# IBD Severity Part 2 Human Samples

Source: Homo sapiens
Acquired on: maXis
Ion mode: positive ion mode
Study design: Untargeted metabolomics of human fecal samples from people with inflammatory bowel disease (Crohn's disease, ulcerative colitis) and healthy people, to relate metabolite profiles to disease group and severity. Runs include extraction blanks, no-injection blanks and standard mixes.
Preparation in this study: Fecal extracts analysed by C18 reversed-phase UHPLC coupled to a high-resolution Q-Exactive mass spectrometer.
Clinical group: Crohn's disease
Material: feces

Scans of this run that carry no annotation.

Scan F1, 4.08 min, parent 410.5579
<peaks>
408.8821 [100.00]
277.0959 [7.13]
240.1129 [6.98]
89.0593 [5.66]
262.1260 [5.60]
233.0705 [5.56]
393.8714 [5.48]
251.0802 [5.40]
218.0991 [5.19]
394.2050 [4.98]
321.1223 [4.00]
133.0860 [3.88]
196.0858 [3.62]
365.1480 [3.62]
189.0445 [3.53]
</peaks>

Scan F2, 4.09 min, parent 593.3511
<peaks>
133.0862 [100.00]
144.0771 [68.41]
166.0902 [65.48]
89.0600 [56.64]
177.1124 [54.93]
188.1033 [47.44]
210.1169 [30.32]
232.1292 [23.41]
221.1389 [21.94]
254.1434 [13.84]
276.1554 [7.29]
265.1650 [7.12]
134.0898 [6.71]
175.0972 [6.64]
591.3162 [5.75]
178.1156 [5.21]
87.0443 [4.86]
131.0705 [4.44]
309.1888 [4.05]
117.0912 [4.03]
283.1755 [3.37]
122.0638 [3.31]
</peaks>

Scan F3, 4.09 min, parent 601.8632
<peaks>
133.0862 [100.00]
166.0899 [77.09]
144.0771 [68.27]
89.0601 [62.32]
188.1036 [61.12]
177.1115 [52.79]
210.1170 [45.20]
221.1386 [27.35]
232.1302 [25.00]
254.1433 [15.53]
593.8442 [12.47]
276.1544 [10.70]
593.3452 [9.45]
175.0961 [9.01]
134.0894 [8.57]
199.1266 [7.59]
265.1660 [6.57]
124.0802 [5.68]
594.3461 [5.34]
309.1917 [5.24]
</peaks>

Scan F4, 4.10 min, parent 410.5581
<peaks>
408.8825 [100.00]
89.0598 [13.09]
277.0970 [11.83]
240.1124 [7.19]
133.0863 [6.76]
196.0877 [6.12]
393.8742 [5.07]
233.0704 [5.06]
321.1256 [4.46]
177.1130 [4.40]
251.0802 [4.14]
365.1494 [3.66]
262.1281 [3.49]
</peaks>

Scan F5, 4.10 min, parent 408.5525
<peaks>
89.0606 [100.00]
240.1113 [95.63]
133.0874 [95.38]
233.0712 [71.27]
218.1015 [61.10]
393.8727 [60.74]
251.0804 [47.82]
177.1125 [42.99]
144.0778 [42.70]
277.0967 [39.83]
321.1227 [34.89]
166.0894 [31.81]
161.0627 [24.28]
284.1364 [23.91]
117.0924 [23.82]
365.1488 [22.79]
394.2098 [22.70]
196.0868 [20.38]
221.1366 [20.29]
102.0677 [20.00]
262.1259 [19.08]
111.0391 [17.96]
</peaks>

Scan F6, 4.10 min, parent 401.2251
<peaks>
89.0600 [100.00]
133.0861 [77.44]
102.0673 [44.36]
177.1111 [29.37]
80.0547 [25.05]
73.0294 [22.56]
124.0807 [21.56]
196.0866 [19.12]
174.0715 [18.42]
144.0751 [14.20]
166.0903 [13.23]
87.0441 [10.91]
161.0649 [9.67]
146.0972 [9.64]
221.1408 [8.25]
233.0715 [8.20]
152.0602 [7.62]
137.0627 [7.01]
120.0513 [6.70]
262.1302 [6.66]
111.0728 [6.35]
251.0828 [5.92]
240.1113 [5.80]
131.0669 [5.65]
188.1017 [5.30]
175.0897 [5.22]
</peaks>

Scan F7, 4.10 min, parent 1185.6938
<peaks>
1185.6825 [100.00]
1181.7251 [4.15]
644.0137 [2.98]
177.1135 [2.59]
</peaks>

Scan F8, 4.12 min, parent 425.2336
<peaks>
423.2234 [100.00]
425.2287 [79.25]
89.0597 [3.43]
133.0861 [3.35]
</peaks>

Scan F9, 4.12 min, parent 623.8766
<peaks>
622.0286 [100.00]
133.0860 [10.18]
188.1036 [7.10]
166.0897 [6.78]
144.0772 [6.75]
177.1126 [6.11]
89.0598 [5.40]
615.3571 [3.97]
232.1299 [3.60]
210.1167 [3.55]
</peaks>

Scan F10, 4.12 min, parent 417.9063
<peaks>
133.0860 [100.00]
89.0596 [73.78]
144.0771 [64.31]
177.1123 [64.26]
166.0900 [34.18]
188.1024 [27.29]
221.1388 [24.71]
174.0729 [23.38]
137.0645 [17.66]
196.0846 [15.04]
210.1157 [14.53]
218.0992 [14.34]
139.0519 [13.12]
152.0593 [11.20]
161.0654 [10.39]
375.1982 [9.37]
240.1122 [8.29]
</peaks>

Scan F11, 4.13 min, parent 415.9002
<peaks>
133.0861 [100.00]
89.0599 [78.47]
144.0772 [70.46]
177.1124 [53.96]
166.0907 [39.14]
137.0641 [23.29]
188.1040 [23.27]
221.1369 [20.97]
174.0725 [20.26]
196.0853 [16.89]
161.0656 [12.95]
262.1241 [11.21]
210.1161 [10.81]
180.1025 [10.39]
152.0613 [9.86]
122.0646 [9.39]
218.1000 [9.00]
240.1114 [8.91]
277.0964 [8.14]
403.0992 [7.97]
</peaks>

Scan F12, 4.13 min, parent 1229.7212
<peaks>
1229.7062 [100.00]
1225.7461 [3.37]
</peaks>

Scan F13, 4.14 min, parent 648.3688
<peaks>
648.3681 [100.00]
645.3589 [3.11]
645.8693 [2.08]
133.0876 [1.64]
166.0917 [1.41]
144.0786 [1.14]
646.3776 [1.13]
177.1145 [1.07]
188.1051 [1.00]
89.0609 [0.97]
210.1192 [0.97]
232.1326 [0.57]
</peaks>

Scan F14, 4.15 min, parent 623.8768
<peaks>
622.0349 [100.00]
133.0874 [53.66]
177.1142 [32.15]
89.0609 [25.98]
155.1006 [14.27]
221.1404 [11.10]
124.0823 [9.73]
199.1276 [8.20]
146.0950 [7.13]
102.0685 [6.71]
87.0456 [4.64]
131.0717 [3.82]
243.1538 [3.79]
265.1669 [3.11]
175.0984 [3.05]
</peaks>

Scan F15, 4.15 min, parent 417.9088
<peaks>
133.0873 [100.00]
89.0608 [91.99]
102.0690 [46.36]
124.0820 [30.32]
177.1148 [29.08]
73.0293 [27.76]
80.0557 [27.32]
87.0441 [10.50]
111.0740 [8.95]
146.0957 [7.15]
221.1398 [6.59]
90.0640 [6.34]
155.1003 [5.64]
131.0697 [4.94]
180.1036 [4.39]
134.0900 [3.92]
175.0988 [3.16]
117.0924 [3.12]
</peaks>

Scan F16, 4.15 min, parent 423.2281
<peaks>
133.0873 [100.00]
89.0606 [82.13]
177.1140 [47.17]
102.0687 [36.87]
423.2268 [33.35]
124.0821 [30.18]
144.0786 [27.83]
80.0552 [18.19]
166.0920 [15.83]
146.0956 [15.76]
73.0295 [15.52]
221.1398 [12.94]
393.2123 [11.27]
349.1867 [9.58]
131.0703 [6.02]
87.0452 [5.10]
134.0905 [4.43]
168.1086 [4.24]
305.1619 [4.03]
199.0977 [3.86]
155.1004 [3.82]
178.1150 [3.69]
117.0924 [3.67]
331.1760 [3.28]
287.1467 [3.07]
</peaks>

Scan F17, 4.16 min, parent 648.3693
<peaks>
645.3847 [100.00]
645.8906 [78.09]
133.0927 [70.96]
166.0984 [47.10]
646.4097 [42.02]
177.1212 [41.35]
89.0646 [39.82]
188.1134 [36.43]
144.0847 [34.61]
210.1274 [22.10]
</peaks>

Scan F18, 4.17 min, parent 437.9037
<peaks>
133.0929 [100.00]
89.0644 [79.12]
177.1217 [59.18]
102.0736 [28.92]
124.0873 [26.43]
144.0845 [25.24]
166.0996 [20.02]
80.0591 [16.55]
73.0325 [14.75]
221.1500 [12.50]
393.2304 [12.02]
87.0483 [9.86]
349.2003 [8.77]
277.1120 [8.21]
146.1009 [7.47]
262.1381 [7.16]
178.1231 [6.47]
131.0773 [6.08]
240.1257 [5.72]
</peaks>

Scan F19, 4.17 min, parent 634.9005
<peaks>
133.0929 [100.00]
144.0848 [78.76]
166.0986 [69.82]
89.0646 [60.21]
177.1212 [56.10]
188.1132 [44.12]
210.1272 [24.91]
221.1498 [22.14]
232.1424 [14.76]
254.1558 [10.68]
283.1911 [7.61]
175.1061 [7.31]
178.1252 [7.22]
265.1803 [6.76]
134.0965 [6.52]
131.0764 [6.43]
87.0483 [6.27]
117.0975 [5.92]
276.1680 [5.68]
633.3681 [5.15]
146.1024 [4.19]
239.1603 [3.76]
481.2858 [3.63]
199.1366 [3.46]
155.1071 [3.43]
569.3436 [3.31]
90.0682 [3.29]
331.1897 [3.17]
613.3749 [3.03]
</peaks>

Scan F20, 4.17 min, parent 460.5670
<peaks>
439.9285 [100.00]
445.2467 [60.40]
440.2646 [55.76]
89.0642 [39.99]
277.1103 [38.04]
177.1209 [37.28]
251.0937 [30.79]
193.0758 [28.56]
111.0482 [27.93]
233.0815 [27.17]
133.0920 [25.15]
147.0477 [23.01]
144.0831 [21.70]
438.2572 [20.87]
207.0659 [19.30]
303.1230 [18.92]
182.0682 [18.55]
437.9288 [15.86]
129.0608 [14.10]
445.9177 [13.73]
416.2271 [13.54]
195.0715 [12.71]
240.1238 [12.24]
120.0519 [12.06]
443.2432 [10.94]
138.0380 [10.85]
177.0907 [10.48]
</peaks>

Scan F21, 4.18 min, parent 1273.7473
<peaks>
1150.7322 [100.00]
789.9095 [76.17]
644.0558 [73.77]
</peaks>

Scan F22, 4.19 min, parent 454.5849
<peaks>
452.9399 [100.00]
133.0956 [7.31]
144.0876 [5.83]
177.1250 [5.66]
89.0662 [4.72]
437.9288 [4.58]
166.1017 [3.22]
188.1168 [3.09]
438.2642 [3.07]
</peaks>

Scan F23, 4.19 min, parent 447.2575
<peaks>
133.0954 [100.00]
89.0660 [86.13]
144.0872 [68.65]
177.1247 [65.33]
166.1018 [58.98]
188.1167 [33.81]
221.1535 [23.49]
210.1311 [16.83]
137.0733 [16.35]
232.1460 [12.21]
152.0710 [10.39]
174.0854 [10.39]
196.0998 [8.42]
131.0770 [7.90]
</peaks>

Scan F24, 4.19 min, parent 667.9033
<peaks>
133.0955 [100.00]
89.0662 [57.23]
177.1249 [50.78]
166.1023 [44.31]
188.1160 [40.32]
210.1313 [34.92]
144.0878 [33.20]
659.4302 [29.64]
232.1456 [28.99]
254.1602 [21.78]
221.1542 [21.12]
659.9306 [17.62]
276.1734 [15.41]
660.4338 [9.40]
155.1109 [8.90]
87.0504 [8.85]
131.0801 [8.62]
175.1074 [6.74]
199.1393 [6.19]
265.1840 [6.14]
134.0985 [6.12]
117.0993 [5.36]
298.1909 [5.13]
</peaks>

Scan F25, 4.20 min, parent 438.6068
<peaks>
133.0954 [100.00]
89.0662 [78.61]
177.1251 [50.05]
124.0897 [34.52]
144.0868 [32.15]
102.0754 [29.32]
221.1543 [14.89]
80.0606 [14.27]
146.1037 [14.27]
73.0339 [13.59]
349.2075 [12.74]
393.2392 [11.98]
166.1020 [11.93]
87.0500 [10.66]
134.0980 [8.91]
188.1162 [6.94]
131.0791 [6.63]
168.1195 [5.57]
265.1835 [4.92]
178.1282 [3.91]
90.0695 [3.74]
155.1102 [3.11]
</peaks>

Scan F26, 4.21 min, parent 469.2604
<peaks>
467.2685 [100.00]
133.0916 [4.62]
144.0833 [4.44]
166.0970 [3.63]
89.0636 [3.54]
177.1198 [3.28]
</peaks>

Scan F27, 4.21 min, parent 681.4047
<peaks>
133.0916 [100.00]
166.0973 [61.38]
177.1195 [58.25]
144.0832 [55.71]
188.1112 [55.22]
89.0636 [50.00]
210.1251 [38.45]
232.1393 [26.76]
221.1478 [24.41]
254.1529 [18.88]
276.1669 [11.06]
175.1035 [8.07]
265.1761 [7.84]
178.1239 [6.94]
117.0959 [6.81]
131.0766 [5.97]
298.1802 [5.93]
134.0950 [5.90]
87.0477 [5.26]
309.2056 [4.96]
678.3895 [4.67]
353.2311 [3.81]
199.1326 [3.77]
283.1886 [3.55]
222.1513 [3.09]
219.1330 [3.02]
</peaks>

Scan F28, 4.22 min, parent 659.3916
<peaks>
133.0909 [100.00]
144.0830 [72.22]
177.1200 [52.34]
89.0631 [48.51]
166.0987 [47.00]
188.1115 [44.65]
232.1372 [34.57]
210.1270 [26.86]
221.1492 [12.09]
657.3901 [9.80]
276.1661 [9.66]
254.1525 [9.31]
131.0762 [8.92]
134.0950 [8.68]
222.1479 [7.46]
175.1033 [6.82]
243.1314 [6.48]
219.1273 [5.61]
87.0476 [5.36]
265.1762 [5.36]
199.1323 [5.22]
122.0698 [5.02]
178.1237 [4.97]
189.1131 [4.49]
203.1430 [4.49]
298.1786 [4.39]
646.0226 [4.39]
349.2020 [4.34]
155.1056 [4.19]
524.2925 [3.70]
</peaks>

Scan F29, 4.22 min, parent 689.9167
<peaks>
133.0916 [100.00]
177.1193 [57.81]
689.9209 [51.51]
89.0635 [47.78]
166.0970 [32.93]
188.1112 [31.74]
221.1477 [27.44]
144.0825 [27.15]
210.1252 [26.54]
232.1384 [20.14]
254.1527 [20.14]
276.1676 [11.78]
681.9189 [11.08]
155.1061 [10.96]
681.4205 [9.84]
131.0764 [9.81]
265.1766 [9.61]
199.1328 [8.43]
243.1621 [8.20]
134.0951 [8.00]
175.1030 [7.16]
298.1845 [5.75]
178.1212 [4.97]
87.0476 [4.87]
102.0719 [4.52]
117.0961 [4.52]
146.1001 [4.39]
309.2041 [4.17]
</peaks>

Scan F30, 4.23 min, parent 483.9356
<peaks>
483.9362 [100.00]
481.9305 [36.52]
482.2644 [25.49]
133.0879 [1.67]
144.0792 [1.64]
166.0924 [1.44]
89.0610 [1.30]
177.1144 [1.13]
</peaks>

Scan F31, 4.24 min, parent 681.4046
<peaks>
133.0878 [100.00]
166.0919 [64.65]
188.1057 [63.62]
144.0788 [57.03]
177.1139 [55.62]
89.0608 [43.16]
210.1188 [33.76]
232.1335 [24.35]
221.1413 [21.23]
254.1451 [10.85]
155.1011 [9.19]
175.0989 [8.51]
134.0903 [8.45]
265.1701 [7.78]
87.0450 [7.68]
131.0733 [7.20]
117.0921 [6.84]
199.1259 [5.44]
73.0658 [5.26]
146.0959 [4.07]
243.1583 [3.87]
178.1182 [3.73]
353.2229 [3.51]
124.0857 [3.49]
189.1091 [3.47]
309.1917 [3.43]
320.1903 [3.29]
463.2588 [3.29]
90.0639 [3.25]
</peaks>

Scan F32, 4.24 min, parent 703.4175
<peaks>
133.0875 [100.00]
166.0923 [68.70]
89.0610 [55.27]
144.0789 [54.59]
177.1144 [54.15]
188.1057 [49.58]
210.1190 [37.79]
232.1316 [27.59]
221.1418 [22.31]
254.1460 [17.50]
276.1573 [9.20]
265.1679 [8.70]
131.0715 [8.51]
134.0913 [6.95]
703.4171 [6.57]
175.0992 [6.40]
87.0458 [6.04]
117.0925 [5.89]
178.1177 [4.65]
309.1946 [4.40]
283.1797 [4.31]
701.3959 [4.25]
199.1282 [4.12]
155.1006 [3.72]
298.1714 [3.34]
353.2211 [3.16]
243.1530 [3.06]
</peaks>

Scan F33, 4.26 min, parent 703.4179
<peaks>
133.0862 [100.00]
166.0899 [78.71]
188.1035 [73.73]
177.1130 [63.72]
144.0773 [59.96]
89.0602 [58.25]
210.1164 [39.16]
232.1294 [30.15]
221.1376 [19.75]
254.1440 [14.12]
134.0896 [11.83]
87.0437 [8.59]
276.1542 [8.54]
265.1650 [8.29]
701.3918 [7.47]
117.0904 [7.40]
131.0710 [7.14]
703.4093 [6.94]
175.0967 [6.41]
178.1148 [5.89]
309.1919 [5.15]
644.0112 [4.79]
199.1264 [4.77]
283.1741 [4.29]
155.0979 [4.21]
481.2599 [3.58]
700.3882 [3.47]
298.1678 [3.38]
353.2167 [3.26]
419.2318 [3.12]
73.0660 [3.04]
201.1131 [3.03]
</peaks>

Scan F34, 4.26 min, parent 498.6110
<peaks>
498.6060 [100.00]
496.6001 [30.71]
496.9350 [22.86]
144.0772 [1.81]
133.0859 [1.59]
177.1127 [1.26]
166.0901 [1.25]
89.0601 [1.07]
</peaks>

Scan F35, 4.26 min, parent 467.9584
<peaks>
133.0863 [100.00]
89.0600 [88.53]
177.1128 [48.78]
124.0813 [31.10]
144.0773 [29.10]
166.0899 [21.02]
102.0682 [17.68]
87.0441 [13.78]
73.0289 [13.43]
221.1396 [12.93]
80.0550 [11.11]
349.1831 [11.10]
437.2374 [10.44]
146.0935 [9.83]
393.2073 [9.00]
188.1031 [6.54]
134.0901 [6.46]
178.1163 [6.06]
131.0707 [6.00]
122.0635 [5.37]
168.1074 [4.52]
155.0982 [4.35]
210.1136 [4.12]
265.1653 [3.70]
175.0987 [3.59]
305.1597 [3.41]
</peaks>

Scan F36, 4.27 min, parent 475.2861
<peaks>
133.0861 [100.00]
89.0601 [75.49]
102.0679 [44.48]
124.0810 [35.74]
177.1124 [35.23]
80.0548 [25.12]
73.0289 [17.05]
87.0444 [11.83]
146.0937 [9.98]
155.0991 [9.41]
144.0773 [7.74]
221.1391 [6.61]
134.0889 [6.52]
111.0734 [5.67]
131.0699 [4.67]
90.0629 [4.64]
166.0906 [4.00]
117.0923 [3.00]
</peaks>

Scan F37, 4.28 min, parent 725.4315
<peaks>
133.0860 [100.00]
166.0910 [74.51]
177.1121 [62.16]
188.1036 [58.06]
89.0599 [54.69]
144.0773 [52.93]
210.1174 [43.65]
232.1302 [38.04]
221.1394 [27.44]
254.1440 [20.73]
276.1559 [13.60]
265.1655 [10.93]
131.0706 [8.65]
117.0923 [7.76]
175.0977 [7.56]
309.1927 [6.05]
87.0450 [6.00]
134.0895 [6.00]
725.4267 [5.96]
178.1167 [5.26]
199.1251 [4.99]
353.2179 [4.64]
298.1684 [4.45]
155.1001 [4.18]
701.3971 [3.72]
481.2612 [3.65]
283.1778 [3.38]
657.3701 [3.11]
</peaks>

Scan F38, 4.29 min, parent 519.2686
<peaks>
498.6068 [100.00]
498.9416 [79.54]
503.9278 [50.63]
504.2625 [44.73]
499.2744 [23.69]
504.5995 [18.60]
133.0861 [18.01]
89.0596 [14.72]
496.6005 [14.05]
489.2524 [10.43]
144.0780 [10.30]
195.0616 [10.06]
177.1125 [9.66]
277.0959 [9.17]
207.0554 [8.43]
502.2573 [7.20]
120.0474 [7.00]
188.1039 [6.92]
233.0680 [6.85]
111.0423 [6.43]
166.0906 [6.01]
499.6090 [5.85]
496.9325 [5.84]
489.5836 [5.23]
251.0833 [5.10]
210.1159 [4.91]
160.0459 [4.79]
204.0718 [4.75]
221.1395 [4.73]
519.2710 [4.63]
516.6033 [4.44]
475.2447 [4.43]
489.9226 [4.29]
474.5820 [4.06]
501.9275 [3.92]
504.9276 [3.84]
</peaks>

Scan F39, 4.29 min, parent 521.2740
<peaks>
498.6056 [100.00]
498.9392 [80.76]
503.9297 [48.51]
499.2751 [40.11]
504.2601 [33.42]
518.6066 [22.81]
133.0861 [22.30]
144.0776 [14.83]
504.5977 [14.72]
489.2525 [14.28]
89.0600 [13.64]
499.6092 [12.71]
277.0961 [12.00]
195.0616 [11.34]
177.1124 [10.62]
166.0929 [10.60]
489.5836 [9.72]
504.9270 [9.64]
199.0927 [9.28]
519.2751 [7.40]
518.9397 [7.39]
251.0800 [7.36]
210.1185 [6.94]
233.0703 [6.94]
221.1379 [5.83]
221.1149 [5.66]
120.0477 [5.38]
521.2757 [4.55]
474.5765 [4.49]
188.1036 [4.21]
499.9433 [4.00]
232.1305 [3.85]
177.0804 [3.77]
193.0672 [3.72]
</peaks>

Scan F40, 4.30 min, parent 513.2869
<peaks>
513.2817 [100.00]
511.2761 [26.32]
511.6099 [19.26]
133.0862 [2.69]
89.0602 [2.11]
144.0772 [1.67]
177.1127 [1.60]
166.0904 [1.54]
188.1044 [0.95]
</peaks>
